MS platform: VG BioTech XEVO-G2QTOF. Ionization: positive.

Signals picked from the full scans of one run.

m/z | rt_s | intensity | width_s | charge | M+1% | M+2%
161.968 | 4 | 1.4e2 | 1 | - | - | -
258.888 | 5 | 1.6e2 | 1 | - | - | -
171.991 | 6 | 1.5e2 | 4 | - | - | -
241.881 | 6 | 1.4e2 | 4 | - | - | -
159.960 | 6 | 2.1e2 | 1 | - | - | -
128.972 | 6 | 1.7e2 | 2 | - | - | -
153.126 | 7 | 1.8e2 | 2 | - | - | -
156.966 | 7 | 2.2e2 | 6 | - | - | -
140.996 | 7 | 1.4e2 | 6 | - | - | -
186.981 | 7 | 1.4e2 | 2 | - | - | -
158.003 | 8 | 3.4e2 | 4 | - | - | -
159.965 | 8 | 2.4e2 | 2 | - | - | -
184.984 | 8 | 2.1e2 | 8 | - | - | -
96.958 | 9 | 1.7e2 | 2 | - | - | -
106.991 | 9 | 1.5e2 | 4 | - | - | -
107.953 | 10 | 1.5e2 | 3 | - | - | -
142.962 | 10 | 3.0e2 | 7 | - | - | -
117.936 | 13 | 2.5e2 | 5 | - | - | -
153.129 | 13 | 1.4e2 | 4 | - | - | -
158.001 | 13 | 3.1e2 | 3 | - | - | -
184.988 | 13 | 2.3e2 | 7 | - | - | -
96.961 | 13 | 1.8e2 | 3 | - | - | -
143.959 | 14 | 4.0e2 | 8 | - | - | -
187.959 | 14 | 1.4e2 | 1 | - | - | -
156.965 | 15 | 2.7e2 | 4 | - | - | -
149.930 | 15 | 1.4e2 | 2 | - | - | -
199.988 | 16 | 1.7e2 | 2 | - | - | -
142.957 | 16 | 2.1e2 | 7 | - | - | -
186.980 | 16 | 1.7e2 | 9 | - | - | -
107.947 | 16 | 1.7e2 | 2 | - | - | -
117.933 | 17 | 2.7e2 | 7 | - | - | -
184.984 | 17 | 2.6e2 | 8 | - | - | -
159.965 | 18 | 3.8e2 | 6 | - | - | -
145.928 | 18 | 2.3e2 | 6 | - | - | -
97.968 | 19 | 2.3e2 | 6 | - | - | -
130.007 | 19 | 2.2e2 | 4 | - | - | -
184.988 | 19 | 1.8e2 | 4 | - | - | -
139.964 | 19 | 2.6e2 | 5 | - | - | -
171.992 | 19 | 2.4e2 | 5 | - | - | -
145.956 | 21 | 1.5e2 | 3 | - | - | -
126.954 | 21 | 1.3e2 | 5 | - | - | -
159.969 | 21 | 3.9e2 | 3 | - | - | -
182.985 | 23 | 4.9e2 | 11 | - | - | -
171.995 | 24 | 2.2e2 | 4 | - | - | -
154.963 | 24 | 1.3e2 | 2 | - | - | -
241.879 | 24 | 1.4e2 | 2 | - | - | -
107.950 | 25 | 3.0e2 | 6 | - | - | -
117.934 | 25 | 2.6e2 | 5 | - | - | -
154.968 | 25 | 1.4e2 | 2 | - | - | -
113.964 | 26 | 4.3e2 | 20 | - | - | -
182.959 | 26 | 1.8e2 | 1 | - | - | -
131.967 | 26 | 1.3e2 | 2 | - | - | -
118.940 | 26 | 2.7e2 | 11 | - | - | -
146.933 | 26 | 1.9e2 | 4 | - | - | -
223.066 | 26 | 1.6e2 | 2 | - | - | -
184.991 | 27 | 2.0e2 | 2 | - | - | -
142.961 | 27 | 2.6e2 | 4 | - | - | -
107.952 | 27 | 2.0e2 | 3 | - | - | -
147.929 | 27 | 1.4e2 | 2 | - | - | -
171.993 | 27 | 2.6e2 | 6 | - | - | -
159.962 | 28 | 1.6e2 | 4 | - | - | -
145.955 | 30 | 1.4e2 | 3 | - | - | -
97.969 | 31 | 2.3e2 | 2 | - | - | -
156.969 | 31 | 2.1e2 | 3 | - | - | -
169.978 | 31 | 1.4e2 | 4 | - | - | -
139.964 | 31 | 2.8e2 | 6 | - | - | -
142.965 | 32 | 1.5e2 | 2 | - | - | -
102.015 | 32 | 1.4e2 | 5 | - | - | -
159.966 | 33 | 4.8e2 | 3 | - | - | -
156.967 | 33 | 1.7e2 | 2 | - | - | -
142.957 | 33 | 2.1e2 | 3 | - | - | -
158.002 | 33 | 3.9e2 | 11 | - | - | -
145.929 | 33 | 3.0e2 | 1 | - | - | -
161.969 | 34 | 1.5e2 | 1 | - | - | -
96.963 | 34 | 1.3e2 | 3 | - | - | -
187.955 | 34 | 1.5e2 | 3 | - | - | -
142.961 | 35 | 1.9e2 | 4 | - | - | -
159.969 | 36 | 3.1e2 | 2 | - | - | -
145.929 | 36 | 2.4e2 | 5 | - | - | -
184.986 | 36 | 3.2e2 | 3 | - | - | -
145.933 | 36 | 1.7e2 | 5 | - | - | -
145.954 | 36 | 1.6e2 | 4 | - | - | -
102.012 | 37 | 1.6e2 | 3 | - | - | -
187.959 | 37 | 1.5e2 | 5 | - | - | -
156.963 | 37 | 2.4e2 | 3 | - | - | -
96.961 | 37 | 1.9e2 | 5 | - | - | -
159.966 | 37 | 3.4e2 | 6 | - | - | -
97.971 | 37 | 1.8e2 | 3 | - | - | -
130.009 | 37 | 1.7e2 | 8 | - | - | -
146.935 | 38 | 1.8e2 | 4 | - | - | -
118.937 | 39 | 2.0e2 | 3 | - | - | -
107.949 | 39 | 2.3e2 | 4 | - | - | -
142.959 | 40 | 3.1e2 | 5 | - | - | -
97.968 | 40 | 2.3e2 | 3 | - | - | -
128.950 | 40 | 5.8e2 | 10 | - | - | -
163.938 | 40 | 4.4e2 | 4 | - | - | -
147.932 | 40 | 1.4e2 | 5 | - | - | -
184.985 | 41 | 2.3e2 | 2 | - | - | -
163.965 | 41 | 1.4e2 | 2 | - | - | -
123.041 | 43 | 2.4e2 | 4 | - | - | -
231.915 | 43 | 1.9e2 | 4 | - | - | -
82.537 | 44 | 5.8e2 | 4 | - | - | -
158.010 | 44 | 4.0e2 | 4 | - | - | -
82.013 | 44 | 3.6e2 | 4 | - | - | -
414.871 | 44 | 2.3e2 | 4 | - | - | -
84.012 | 44 | 2.2e2 | 4 | - | - | -
94.045 | 45 | 6.1e2 | 6 | - | - | -
134.995 | 45 | 6.0e2 | 4 | - | - | -
107.001 | 45 | 4.0e2 | 4 | - | - | -
87.993 | 45 | 3.7e2 | 4 | - | - | -
100.024 | 45 | 3.7e2 | 4 | - | - | -
517.009 | 52 | 5.6e2 | 7 | - | - | -
120.065 | 52 | 5.5e2 | 4 | - | - | -
81.034 | 52 | 5.1e2 | 4 | - | - | -
116.035 | 52 | 2.5e2 | 8 | - | - | -
233.981 | 56 | 2.4e2 | 11 | - | - | -
134.081 | 56 | 1.6e2 | 9 | - | - | -
225.018 | 57 | 6.4e2 | 9 | - | - | -
143.034 | 57 | 6.3e2 | 16 | - | - | -
271.081 | 57 | 5.3e2 | 4 | - | - | -
414.051 | 57 | 5.1e2 | 8 | - | - | -
140.995 | 57 | 5.0e2 | 6 | - | - | -
186.075 | 57 | 4.7e2 | 11 | - | - | -
265.018 | 57 | 4.4e2 | 4 | - | - | -
141.019 | 57 | 4.2e2 | 5 | - | - | -
206.104 | 57 | 3.8e2 | 11 | - | - | -
223.060 | 57 | 2.4e2 | 10 | - | - | -
87.044 | 57 | 1.7e2 | 12 | - | - | -
337.090 | 58 | 5.9e2 | 4 | - | - | -
739.168 | 58 | 5.1e2 | 5 | - | - | -
837.127 | 58 | 4.3e2 | 8 | - | - | -
162.076 | 58 | 3.9e2 | 4 | - | - | -
476.154 | 58 | 3.7e2 | 6 | - | - | -
168.989 | 58 | 3.4e2 | 3 | - | - | -
307.586 | 58 | 3.1e2 | 4 | - | - | -
397.044 | 58 | 3.1e2 | 8 | - | - | -
95.013 | 58 | 3.0e2 | 7 | - | - | -
175.106 | 58 | 2.9e2 | 7 | - | - | -
203.052 | 58 | 2.7e2 | 11 | - | - | -
225.013 | 58 | 2.2e2 | 10 | - | - | -
198.149 | 58 | 2.0e2 | 7 | - | - | -
228.088 | 58 | 1.8e2 | 7 | - | - | -
613.158 | 59 | 6.0e2 | 7 | - | - | -
650.218 | 59 | 5.2e2 | 7 | - | - | -
370.084 | 59 | 4.0e2 | 6 | - | - | -
215.139 | 59 | 3.2e2 | 4 | - | - | -
351.070 | 59 | 2.6e2 | 11 | - | - | -
311.096 | 59 | 2.3e2 | 8 | - | - | -
207.050 | 59 | 1.6e2 | 13 | - | - | -
346.046 | 60 | 6.1e2 | 4 | - | - | -
664.117 | 60 | 5.8e2 | 7 | - | - | -
405.016 | 60 | 3.8e2 | 7 | - | - | -
495.002 | 60 | 2.8e2 | 7 | - | - | -
300.051 | 60 | 2.6e2 | 9 | - | - | -
365.112 | 60 | 1.6e2 | 7 | - | - | -
205.033 | 61 | 3.4e2 | 6 | - | - | -
123.052 | 61 | 1.3e2 | 6 | - | - | -
131.035 | 63 | 1.6e2 | 11 | - | - | -
172.060 | 64 | 3.8e2 | 2 | - | - | -
101.023 | 64 | 2.7e2 | 14 | - | - | -
344.092 | 64 | 2.0e2 | 6 | - | - | -
89.025 | 64 | 1.8e2 | 4 | - | - | -
232.084 | 64 | 1.5e2 | 2 | - | - | -
150.977 | 64 | 3.6e2 | 2 | - | - | -
495.023 | 64 | 3.0e2 | 8 | - | - | -
405.003 | 64 | 2.7e2 | 6 | - | - | -
163.057 | 64 | 2.2e2 | 3 | - | - | -
368.006 | 64 | 2.1e2 | 5 | - | - | -
216.967 | 65 | 1.7e2 | 6 | - | - | -
159.943 | 65 | 1.4e2 | 3 | - | - | -
335.977 | 65 | 1.4e2 | 6 | - | - | -
323.977 | 65 | 1.4e2 | 4 | - | - | -
405.011 | 66 | 3.4e2 | 3 | - | - | -
251.068 | 66 | 3.1e2 | 4 | - | - | -
150.078 | 66 | 2.6e2 | 4 | - | - | -
264.012 | 66 | 1.7e2 | 3 | - | - | -
333.964 | 66 | 2.2e2 | 4 | - | - | -
130.967 | 66 | 1.9e2 | 4 | - | - | -
231.972 | 66 | 1.8e2 | 5 | - | - | -
177.955 | 67 | 2.5e2 | 4 | - | - | -
160.063 | 67 | 5.3e2 | 2 | - | - | -
187.001 | 67 | 4.2e2 | 7 | - | - | -
161.045 | 67 | 2.1e2 | 9 | - | - | -
321.961 | 67 | 3.9e2 | 4 | - | - | -
72.083 | 67 | 3.0e2 | 3 | - | - | -
113.964 | 67 | 2.8e2 | 6 | - | - | -
150.074 | 67 | 2.1e2 | 4 | - | - | -
203.952 | 67 | 1.5e2 | 7 | - | - | -
129.020 | 68 | 3.5e2 | 4 | - | - | -
89.023 | 68 | 2.7e2 | 4 | - | - | -
261.038 | 68 | 1.4e2 | 5 | - | - | -
144.982 | 68 | 1.3e2 | 10 | - | - | -
285.922 | 68 | 1.8e2 | 5 | - | - | -
139.038 | 68 | 1.5e2 | 2 | - | - | -
206.960 | 68 | 1.4e2 | 5 | - | - | -
148.064 | 69 | 4.2e2 | 5 | - | - | -
177.039 | 69 | 5.9e2 | 5 | - | - | -
130.966 | 69 | 3.3e2 | 6 | - | - | -
162.023 | 69 | 2.9e2 | 4 | - | - | -
84.043 | 69 | 2.5e2 | 6 | - | - | -
141.017 | 70 | 4.4e2 | 5 | - | - | -
131.033 | 70 | 3.0e2 | 5 | - | - | -
95.012 | 70 | 2.2e2 | 5 | - | - | -
159.027 | 70 | 1.4e2 | 5 | - | - | -
119.087 | 70 | 1.3e2 | 6 | - | - | -
298.093 | 70 | 1.3e2 | 4 | - | - | -
259.961 | 72 | 2.3e2 | 2 | - | - | -
246.092 | 72 | 2.1e2 | 4 | - | - | -
310.098 | 72 | 1.6e2 | 3 | - | - | -
72.081 | 72 | 5.5e2 | 6 | 1 | 7 | -
115.042 | 72 | 3.4e2 | 4 | - | - | -
396.029 | 72 | 2.3e2 | 6 | - | - | -
349.958 | 72 | 1.9e2 | 2 | - | - | -
162.077 | 72 | 3.8e2 | 5 | - | - | -
460.199 | 72 | 1.4e2 | 5 | - | - | -
205.955 | 72 | 1.3e2 | 3 | - | - | -
143.039 | 73 | 2.0e2 | 2 | - | - | -
393.989 | 73 | 1.6e2 | 2 | - | - | -
342.145 | 73 | 1.5e2 | 4 | - | - | -
174.076 | 73 | 3.3e2 | 6 | - | - | -
451.986 | 73 | 1.3e2 | 8 | - | - | -
127.038 | 74 | 5.4e2 | 2 | - | - | -
251.071 | 74 | 2.5e2 | 5 | - | - | -
356.150 | 74 | 2.5e2 | 4 | - | - | -
264.105 | 74 | 1.6e2 | 5 | - | - | -
162.072 | 74 | 1.6e2 | 4 | - | - | -
256.086 | 74 | 1.5e2 | 5 | - | - | -
124.039 | 74 | 1.3e2 | 4 | - | - | -
188.088 | 74 | 4.7e2 | 4 | - | - | -
335.935 | 74 | 1.8e2 | 3 | - | - | -
150.979 | 74 | 1.3e2 | 9 | - | - | -
336.940 | 74 | 1.3e2 | 4 | - | - | -
187.000 | 74 | 3.1e2 | 10 | - | - | -
124.037 | 74 | 1.4e2 | 4 | - | - | -
128.950 | 75 | 4.2e2 | 5 | - | - | -
261.037 | 75 | 2.5e2 | 1 | - | - | -
130.085 | 75 | 4.4e2 | 4 | - | - | -
215.139 | 75 | 3.4e2 | 4 | - | - | -
140.995 | 75 | 2.0e2 | 6 | - | - | -
113.964 | 76 | 2.3e2 | 5 | - | - | -
263.954 | 76 | 4.3e2 | 11 | - | - | -
127.039 | 76 | 2.9e2 | 15 | - | - | -
201.956 | 76 | 2.2e2 | 7 | - | - | -
101.021 | 76 | 2.0e2 | 6 | - | - | -
160.061 | 77 | 5.2e2 | 6 | - | - | -
147.029 | 77 | 5.1e2 | 7 | - | - | -
230.994 | 77 | 4.1e2 | 3 | - | - | -
217.955 | 77 | 2.0e2 | 6 | - | - | -
298.098 | 77 | 1.4e2 | 4 | - | - | -
130.055 | 77 | 1.3e2 | 6 | - | - | -
70.065 | 77 | 2.9e2 | 2 | - | - | -
133.049 | 77 | 2.0e2 | 5 | - | - | -
175.029 | 77 | 1.9e2 | 5 | - | - | -
145.050 | 77 | 1.8e2 | 11 | - | - | -
161.039 | 77 | 1.8e2 | 3 | - | - | -
172.059 | 77 | 1.7e2 | 5 | - | - | -
158.017 | 77 | 1.6e2 | 3 | - | - | -
284.129 | 77 | 1.3e2 | 3 | - | - | -
160.096 | 78 | 1.4e2 | 12 | - | - | -
134.045 | 78 | 1.4e2 | 4 | - | - | -
348.069 | 78 | 4.9e2 | 6 | - | - | -
437.972 | 78 | 2.8e2 | 8 | - | - | -
205.034 | 78 | 6.1e2 | 5 | - | - | -
261.003 | 78 | 2.8e2 | 7 | - | - | -
104.052 | 78 | 2.1e2 | 8 | - | - | -
298.096 | 78 | 2.0e2 | 5 | - | - | -
177.039 | 78 | 2.0e2 | 5 | - | - | -
100.039 | 81 | 5.2e2 | 6 | - | - | -
300.047 | 81 | 3.8e2 | 6 | - | - | -
226.071 | 81 | 3.8e2 | 6 | - | - | -
307.082 | 81 | 3.2e2 | 6 | - | - | -
145.012 | 81 | 1.5e2 | 5 | - | - | -
426.005 | 81 | 1.3e2 | 5 | - | - | -
523.180 | 81 | 5.6e2 | 6 | - | - | -
442.157 | 81 | 4.6e2 | 6 | - | - | -
335.072 | 81 | 4.5e2 | 9 | - | - | -
343.121 | 81 | 2.0e2 | 6 | - | - | -
83.012 | 81 | 1.4e2 | 6 | - | - | -
172.978 | 82 | 2.2e2 | 7 | - | - | -
263.020 | 82 | 1.9e2 | 11 | - | - | -
381.070 | 83 | 3.0e2 | 7 | - | - | -
413.159 | 83 | 2.2e2 | 2 | - | - | -
382.020 | 84 | 2.5e2 | 4 | - | - | -
323.978 | 84 | 1.6e2 | 3 | - | - | -
340.081 | 84 | 3.7e2 | 3 | - | - | -
181.043 | 84 | 2.2e2 | 8 | - | - | -
229.155 | 84 | 2.2e2 | 4 | - | - | -
291.064 | 84 | 2.0e2 | 4 | - | - | -
113.965 | 85 | 2.0e2 | 5 | - | - | -
482.099 | 85 | 1.9e2 | 6 | - | - | -
291.953 | 85 | 3.2e2 | 9 | - | - | -
102.055 | 85 | 2.2e2 | 6 | - | - | -
426.016 | 85 | 1.9e2 | 7 | - | - | -
76.021 | 85 | 1.8e2 | 5 | - | - | -
162.075 | 86 | 3.0e2 | 7 | - | - | -
290.083 | 86 | 2.4e2 | 7 | - | - | -
482.109 | 86 | 1.6e2 | 11 | - | - | -
265.107 | 88 | 3.1e2 | 4 | - | - | -
137.058 | 88 | 2.8e2 | 6 | - | - | -
425.999 | 89 | 2.1e2 | 6 | - | - | -
114.055 | 89 | 1.7e2 | 6 | - | - | -
203.056 | 89 | 1.4e2 | 5 | - | - | -
166.087 | 90 | 1.3e2 | 16 | - | - | -
130.022 | 90 | 2.8e2 | 3 | - | - | -
102.057 | 90 | 2.5e2 | 3 | - | - | -
409.032 | 90 | 1.8e2 | 4 | - | - | -
230.990 | 91 | 5.5e2 | 23 | 1 | 10 | -
263.958 | 91 | 5.4e2 | 15 | - | - | -
291.950 | 91 | 3.9e2 | 3 | - | - | -
98.985 | 91 | 1.7e2 | 6 | - | - | -
113.962 | 91 | 1.5e2 | 6 | - | - | -
426.011 | 91 | 1.4e2 | 3 | - | - | -
289.980 | 91 | 1.4e2 | 6 | - | - | -
409.020 | 91 | 3.2e2 | 5 | 1 | 43 | -
171.029 | 91 | 1.6e2 | 4 | - | - | -
262.997 | 91 | 1.5e2 | 4 | - | - | -
440.983 | 91 | 1.5e2 | 3 | - | - | -
287.976 | 92 | 2.4e2 | 8 | - | - | -
382.022 | 92 | 1.9e2 | 3 | - | - | -
193.033 | 92 | 1.8e2 | 3 | - | - | -
98.981 | 92 | 1.7e2 | 5 | - | - | -
438.978 | 92 | 4.8e2 | 7 | - | - | -
120.068 | 93 | 1.7e2 | 7 | - | - | -
282.123 | 93 | 2.0e2 | 6 | - | - | -
145.047 | 93 | 1.4e2 | 5 | - | - | -
166.072 | 93 | 1.3e2 | 3 | - | - | -
438.984 | 94 | 1.3e2 | 3 | - | - | -
262.993 | 94 | 1.4e2 | 2 | - | - | -
162.073 | 95 | 1.8e2 | 5 | - | - | -
130.964 | 96 | 3.4e2 | 4 | - | - | -
160.110 | 97 | 5.7e2 | 6 | - | - | -
123.055 | 97 | 3.6e2 | 7 | - | - | -
175.025 | 97 | 2.4e2 | 4 | - | - | -
664.120 | 97 | 1.4e2 | 5 | - | - | -
142.088 | 97 | 2.1e2 | 6 | - | - | -
189.044 | 97 | 1.3e2 | 3 | - | - | -
136.074 | 97 | 2.6e2 | 1 | - | - | -
140.995 | 97 | 1.7e2 | 1 | - | - | -
201.958 | 97 | 1.5e2 | 1 | - | - | -
162.077 | 97 | 1.5e2 | 4 | - | - | -
524.052 | 97 | 1.4e2 | 3 | - | - | -
130.050 | 97 | 5.7e2 | 9 | - | - | -
241.153 | 97 | 1.6e2 | 4 | - | - | -
113.967 | 97 | 1.6e2 | 6 | - | - | -
143.957 | 98 | 3.0e2 | 2 | - | - | -
118.943 | 98 | 1.4e2 | 2 | - | - | -
184.985 | 98 | 1.7e2 | 1 | - | - | -
142.084 | 98 | 2.5e2 | 2 | - | - | -
381.080 | 98 | 4.5e2 | 5 | - | - | -
332.564 | 98 | 3.1e2 | 4 | - | - | -
344.102 | 98 | 2.3e2 | 1 | - | - | -
428.033 | 98 | 2.0e2 | 6 | - | - | -
186.957 | 98 | 2.0e2 | 6 | - | - | -
202.952 | 98 | 5.9e2 | 7 | - | - | -
246.092 | 98 | 1.9e2 | 1 | - | - | -
147.026 | 99 | 2.3e2 | 1 | - | - | -
158.002 | 99 | 5.0e2 | 3 | - | - | -
335.941 | 99 | 2.9e2 | 1 | - | - | -
135.944 | 99 | 1.4e2 | 2 | - | - | -
175.023 | 99 | 1.9e2 | 2 | - | - | -
246.100 | 99 | 1.3e2 | 1 | - | - | -
179.047 | 99 | 1.7e2 | 1 | - | - | -
143.034 | 99 | 1.7e2 | 3 | - | - | -
146.082 | 99 | 1.4e2 | 12 | - | - | -
277.030 | 99 | 2.6e2 | 1 | - | - | -
186.999 | 99 | 1.8e2 | 2 | - | - | -
263.960 | 99 | 2.6e2 | 3 | - | - | -
189.041 | 99 | 2.3e2 | 1 | - | - | -
128.956 | 99 | 1.6e2 | 1 | - | - | -
114.055 | 99 | 1.5e2 | 6 | - | - | -
139.051 | 99 | 1.4e2 | 2 | - | - | -
201.957 | 100 | 1.9e2 | 2 | - | - | -
149.934 | 100 | 1.6e2 | 1 | - | - | -
183.087 | 100 | 1.4e2 | 1 | - | - | -
188.097 | 100 | 3.5e2 | 1 | - | - | -
189.038 | 100 | 3.4e2 | 2 | - | - | -
182.982 | 100 | 2.5e2 | 0 | - | - | -
166.072 | 100 | 2.1e2 | 2 | - | - | -
307.076 | 100 | 1.8e2 | 2 | - | - | -
186.977 | 100 | 1.5e2 | 2 | - | - | -
143.961 | 100 | 3.5e2 | 3 | - | - | -
275.993 | 100 | 1.6e2 | 2 | - | - | -
98.983 | 100 | 3.2e2 | 1 | - | - | -
106.992 | 100 | 1.6e2 | 1 | - | - | -
115.037 | 100 | 1.4e2 | 3 | - | - | -
136.074 | 101 | 2.1e2 | 1 | - | - | -
120.063 | 101 | 1.6e2 | 2 | - | - | -
127.041 | 101 | 2.1e2 | 2 | - | - | -
277.067 | 101 | 1.6e2 | 2 | - | - | -
344.092 | 101 | 3.8e2 | 3 | - | - | -
147.030 | 101 | 2.4e2 | 1 | - | - | -
157.016 | 101 | 3.4e2 | 1 | - | - | -
130.007 | 101 | 3.3e2 | 7 | - | - | -
113.961 | 101 | 2.0e2 | 1 | - | - | -
175.025 | 101 | 1.7e2 | 1 | - | - | -
142.088 | 101 | 1.6e2 | 4 | - | - | -
148.066 | 101 | 1.6e2 | 1 | - | - | -
128.950 | 101 | 4.7e2 | 3 | - | - | -
175.021 | 101 | 1.6e2 | 2 | - | - | -
148.057 | 101 | 2.6e2 | 2 | - | - | -
